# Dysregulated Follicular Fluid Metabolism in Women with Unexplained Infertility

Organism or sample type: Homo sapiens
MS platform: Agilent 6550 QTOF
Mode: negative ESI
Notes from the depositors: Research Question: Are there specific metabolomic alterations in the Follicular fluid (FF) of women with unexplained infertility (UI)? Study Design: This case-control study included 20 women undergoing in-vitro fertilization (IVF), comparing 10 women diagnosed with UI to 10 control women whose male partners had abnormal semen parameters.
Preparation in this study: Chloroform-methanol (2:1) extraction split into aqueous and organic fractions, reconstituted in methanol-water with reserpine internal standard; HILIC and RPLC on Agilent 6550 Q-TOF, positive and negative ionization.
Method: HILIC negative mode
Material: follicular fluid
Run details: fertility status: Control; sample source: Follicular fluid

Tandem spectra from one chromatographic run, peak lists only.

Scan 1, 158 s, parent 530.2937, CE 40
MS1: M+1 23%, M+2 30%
256.2306; 14
255.2279; 100
224.0642; 8
168.0401; 2
152.9919; 3

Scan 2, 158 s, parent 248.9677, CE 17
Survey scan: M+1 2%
248.9680; 100
228.9999; 1
201.0072; 1
159.0238; 1

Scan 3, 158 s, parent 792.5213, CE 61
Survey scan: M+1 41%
283.2551; 3
282.2489; 9
281.2430; 54
280.2298; 19
279.2271; 100
279.1770; 3
256.2310; 9
255.2279; 65
224.0649; 5
168.0398; 14

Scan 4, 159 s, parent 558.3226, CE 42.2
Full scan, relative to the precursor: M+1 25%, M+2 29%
285.2651; 2
284.2620; 20
283.2583; 100
282.2465; 3
282.2302; 3
281.2412; 5
242.0764; 2
225.0667; 3
224.0638; 12
168.0382; 5
152.9916; 3

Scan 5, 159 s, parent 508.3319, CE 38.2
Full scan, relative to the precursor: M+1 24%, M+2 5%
284.2631; 19
283.2591; 100
224.0620; 8
168.0396; 6
152.9906; 3

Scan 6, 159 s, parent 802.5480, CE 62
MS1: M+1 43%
303.2250; 8
282.2450; 7
281.2415; 64
280.2318; 22
279.2274; 100
256.2307; 15
255.2281; 80
232.2113; 3
225.0656; 4
224.0632; 10
192.9861; 3
168.0390; 19
162.9803; 5
152.9934; 3

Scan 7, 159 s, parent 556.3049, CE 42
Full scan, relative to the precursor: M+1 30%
284.2617; 18
283.2587; 100
282.2458; 11
281.2429; 49
280.2280; 2
279.2262; 9
242.0744; 3
224.0638; 20
168.0394; 6
152.9927; 5

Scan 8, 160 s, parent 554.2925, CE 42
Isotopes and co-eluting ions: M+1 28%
283.2586; 67
282.2466; 15
281.2423; 100
280.2303; 17
279.2271; 78
269.2426; 4
242.0735; 5
225.0670; 2
224.0645; 27
168.0390; 13
152.9925; 8

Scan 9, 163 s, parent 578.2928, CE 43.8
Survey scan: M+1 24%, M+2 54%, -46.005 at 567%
323.9781; 6
307.2584; 6
306.2441; 14
305.2415; 82
304.2307; 34
303.2264; 100
279.2289; 9
259.2344; 13
231.2007; 7
224.0626; 45
168.0399; 23
168.0172; 6
166.9900; 8
152.9936; 13

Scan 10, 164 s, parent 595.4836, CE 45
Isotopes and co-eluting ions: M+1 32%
595.4882; 21
578.4795; 18
577.4758; 40
383.9571; 12
316.2542; 17
315.2460; 45
313.2333; 27
298.2327; 13
297.2354; 24
295.2181; 13
281.2411; 21
279.2276; 100
155.1022; 12
102.9533; 40

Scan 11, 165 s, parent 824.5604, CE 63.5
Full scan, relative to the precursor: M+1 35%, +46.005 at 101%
305.2407; 21
304.2268; 9
303.2269; 51
284.2598; 10
283.2580; 48
282.2464; 18
281.2424; 60
280.2307; 21
279.2269; 54
259.2402; 10
256.2304; 14
255.2275; 100
224.0640; 22
168.0377; 30

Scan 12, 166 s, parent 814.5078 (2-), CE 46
480.2986; 4
305.2417; 4
304.2299; 17
303.2264; 100
301.2110; 3
280.2312; 2
279.2261; 26
259.2373; 8
256.2316; 6
255.2275; 58
224.0651; 6
205.1912; 2
168.0383; 11
